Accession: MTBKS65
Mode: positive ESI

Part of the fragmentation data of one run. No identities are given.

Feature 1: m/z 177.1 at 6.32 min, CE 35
BEGIN PEAKS
    peak 134.1 1000
    peak 61.1 250
END PEAKS

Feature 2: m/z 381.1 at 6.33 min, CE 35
BEGIN PEAKS
    peak 313.1 1000
    peak 312.0 284
    peak 291.2 41
    peak 290.6 86
    peak 273.0 24
    peak 219.0 141
    peak 201.1 92
END PEAKS

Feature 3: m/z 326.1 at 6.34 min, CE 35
BEGIN PEAKS
    peak 308.2 102
    peak 290.0 1000
    peak 289.2 177
    peak 282.1 251
    peak 271.9 340
    peak 270.2 92
    peak 269.1 630
    peak 268.1 129
    peak 260.0 126
    peak 258.8 46
    peak 253.9 109
    peak 248.2 59
    peak 223.7 31
    peak 218.0 38
    peak 164.0 94
    peak 163.0 83
    peak 146.2 61
    peak 145.0 51
    peak 128.2 55
    peak 127.2 47
END PEAKS

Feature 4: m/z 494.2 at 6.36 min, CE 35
BEGIN PEAKS
    peak 476.2 22
    peak 475.5 52
    peak 332.0 32
    peak 331.3 47
    peak 314.0 90
    peak 152.1 1000
END PEAKS

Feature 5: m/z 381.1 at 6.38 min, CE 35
BEGIN PEAKS
    peak 335.1 49
    peak 313.1 1000
    peak 312.0 360
    peak 280.8 24
    peak 218.9 245
    peak 202.1 21
    peak 201.2 376
    peak 160.1 29
END PEAKS

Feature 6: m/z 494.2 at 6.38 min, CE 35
BEGIN PEAKS
    peak 475.8 26
    peak 331.7 53
    peak 314.1 55
    peak 313.4 47
    peak 152.1 1000
END PEAKS

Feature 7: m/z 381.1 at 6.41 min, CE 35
BEGIN PEAKS
    peak 351.0 32
    peak 313.0 1000
    peak 312.0 412
    peak 285.0 21
    peak 219.1 437
    peak 201.1 355
    peak 176.1 26
END PEAKS

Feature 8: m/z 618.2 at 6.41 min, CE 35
BEGIN PEAKS
    peak 561.3 284
    peak 498.1 1000
END PEAKS

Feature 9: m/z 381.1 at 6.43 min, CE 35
BEGIN PEAKS
    peak 335.3 22
    peak 312.9 1000
    peak 312.0 409
    peak 219.1 471
    peak 204.1 22
    peak 201.1 442
END PEAKS

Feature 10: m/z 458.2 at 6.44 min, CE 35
BEGIN PEAKS
    peak 440.1 414
    peak 296.0 1000
    peak 277.7 468
    peak 134.1 944
END PEAKS

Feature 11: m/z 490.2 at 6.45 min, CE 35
BEGIN PEAKS
    peak 327.8 34
    peak 324.8 34
    peak 309.6 34
    peak 148.1 1000
END PEAKS

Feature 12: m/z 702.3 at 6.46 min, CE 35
BEGIN PEAKS
    peak 683.5 1000
END PEAKS

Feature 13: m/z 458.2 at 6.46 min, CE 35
BEGIN PEAKS
    peak 440.9 1000
    peak 412.2 305
    peak 324.7 613
    peak 295.9 944
    peak 179.1 446
END PEAKS

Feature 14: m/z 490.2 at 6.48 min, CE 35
BEGIN PEAKS
    peak 327.6 42
    peak 324.9 33
    peak 310.0 46
    peak 148.1 1000
END PEAKS

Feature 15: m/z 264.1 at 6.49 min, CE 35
BEGIN PEAKS
    peak 246.0 1000
    peak 228.1 208
    peak 200.2 35
END PEAKS

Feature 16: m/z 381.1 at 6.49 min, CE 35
BEGIN PEAKS
    peak 312.9 1000
    peak 312.1 471
    peak 290.6 27
    peak 219.1 312
    peak 204.1 26
    peak 201.0 345
END PEAKS

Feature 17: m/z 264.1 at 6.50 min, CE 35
BEGIN PEAKS
    peak 246.1 1000
    peak 228.1 212
    peak 200.1 41
END PEAKS

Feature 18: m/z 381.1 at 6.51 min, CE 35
BEGIN PEAKS
    peak 313.1 1000
    peak 312.0 315
    peak 276.2 20
    peak 219.1 286
    peak 201.1 284
END PEAKS

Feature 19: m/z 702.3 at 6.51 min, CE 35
BEGIN PEAKS
    peak 458.4 1000
END PEAKS

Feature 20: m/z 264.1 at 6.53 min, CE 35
BEGIN PEAKS
    peak 246.0 1000
    peak 228.1 218
    peak 200.1 40
END PEAKS

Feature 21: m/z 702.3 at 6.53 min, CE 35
BEGIN PEAKS
    peak 665.4 665
    peak 608.3 860
    peak 539.9 1000
    peak 283.2 140
END PEAKS

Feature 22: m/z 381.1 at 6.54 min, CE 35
BEGIN PEAKS
    peak 313.1 1000
    peak 311.9 272
    peak 219.0 265
    peak 201.1 251
END PEAKS

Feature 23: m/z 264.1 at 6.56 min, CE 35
BEGIN PEAKS
    peak 246.1 1000
    peak 228.0 209
    peak 200.2 31
END PEAKS

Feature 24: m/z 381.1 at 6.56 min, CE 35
BEGIN PEAKS
    peak 335.2 33
    peak 313.0 1000
    peak 311.9 275
    peak 291.1 84
    peak 219.1 283
    peak 201.1 239
END PEAKS

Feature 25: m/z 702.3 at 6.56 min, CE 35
BEGIN PEAKS
    peak 685.4 598
    peak 683.9 224
    peak 658.7 269
    peak 525.3 569
    peak 522.2 403
    peak 309.0 1000
    peak 249.1 538
END PEAKS

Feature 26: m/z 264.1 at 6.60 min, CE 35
BEGIN PEAKS
    peak 246.1 1000
    peak 228.1 220
    peak 200.1 33
END PEAKS

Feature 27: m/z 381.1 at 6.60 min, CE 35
BEGIN PEAKS
    peak 313.1 1000
    peak 312.0 401
    peak 290.6 31
    peak 219.1 138
    peak 201.0 183
END PEAKS

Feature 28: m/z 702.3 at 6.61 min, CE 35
BEGIN PEAKS
    peak 684.3 237
    peak 665.7 107
    peak 540.1 1000
    peak 522.2 161
    peak 521.3 162
    peak 495.3 214
    peak 490.3 204
    peak 480.0 57
    peak 447.1 99
    peak 419.8 214
    peak 371.1 136
    peak 340.4 199
    peak 283.1 222
END PEAKS

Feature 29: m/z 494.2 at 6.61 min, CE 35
BEGIN PEAKS
    peak 476.0 76
    peak 362.7 93
    peak 362.1 179
    peak 331.9 56
    peak 331.3 39
    peak 322.9 24
    peak 314.0 41
    peak 313.3 33
    peak 281.4 27
    peak 152.1 1000
END PEAKS

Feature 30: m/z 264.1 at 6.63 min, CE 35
BEGIN PEAKS
    peak 246.0 1000
    peak 228.1 236
    peak 200.2 47
    peak 134.1 27
END PEAKS

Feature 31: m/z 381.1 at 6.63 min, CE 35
BEGIN PEAKS
    peak 313.0 1000
    peak 312.1 418
    peak 290.9 61
    peak 219.1 129
    peak 201.2 112
END PEAKS

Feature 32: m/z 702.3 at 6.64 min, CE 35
BEGIN PEAKS
    peak 689.8 936
    peak 685.4 977
    peak 540.1 518
    peak 533.5 876
    peak 521.9 458
    peak 453.4 417
    peak 360.2 256
    peak 269.3 832
    peak 195.1 1000
END PEAKS

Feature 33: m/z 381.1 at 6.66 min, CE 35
BEGIN PEAKS
    peak 335.2 22
    peak 313.0 1000
    peak 312.1 387
    peak 219.0 78
    peak 201.1 76
END PEAKS

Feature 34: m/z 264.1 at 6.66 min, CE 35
BEGIN PEAKS
    peak 246.1 1000
    peak 245.4 134
    peak 228.1 293
    peak 218.1 21
    peak 200.1 55
    peak 174.1 21
END PEAKS

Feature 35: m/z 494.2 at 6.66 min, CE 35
BEGIN PEAKS
    peak 475.9 40
    peak 457.7 26
    peak 433.8 56
    peak 415.9 21
    peak 362.7 45
    peak 362.1 172
    peak 332.1 58
    peak 331.2 55
    peak 322.8 85
    peak 313.9 107
    peak 152.1 1000
END PEAKS

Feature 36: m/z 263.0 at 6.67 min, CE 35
BEGIN PEAKS
    peak 246.1 27
    peak 245.1 1000
    peak 228.1 94
    peak 227.1 167
    peak 217.0 66
    peak 203.0 69
    peak 199.0 25
    peak 185.2 85
    peak 148.2 45
    peak 134.2 234
    peak 133.4 20
    peak 130.2 36
    peak 88.1 25
END PEAKS

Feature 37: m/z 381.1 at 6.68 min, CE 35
BEGIN PEAKS
    peak 313.0 1000
    peak 312.0 280
    peak 290.8 31
    peak 219.0 54
    peak 201.1 82
END PEAKS

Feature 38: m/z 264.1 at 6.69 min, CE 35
BEGIN PEAKS
    peak 246.0 1000
    peak 228.1 360
    peak 218.1 24
    peak 216.0 43
    peak 210.1 26
    peak 200.2 111
    peak 198.0 33
END PEAKS

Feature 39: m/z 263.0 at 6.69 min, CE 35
BEGIN PEAKS
    peak 246.1 24
    peak 245.1 1000
    peak 228.2 121
    peak 227.1 200
    peak 217.0 43
    peak 203.1 86
    peak 200.1 32
    peak 199.1 31
    peak 185.1 113
    peak 148.1 35
    peak 147.1 35
    peak 134.1 198
    peak 88.2 21
END PEAKS

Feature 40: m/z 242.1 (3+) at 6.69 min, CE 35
BEGIN PEAKS
    peak 224.9 302
    peak 224.1 1000
    peak 206.9 138
    peak 205.7 28
    peak 198.1 863
    peak 189.0 129
    peak 180.2 390
    peak 156.1 170
    peak 152.1 204
    peak 110.2 170
END PEAKS
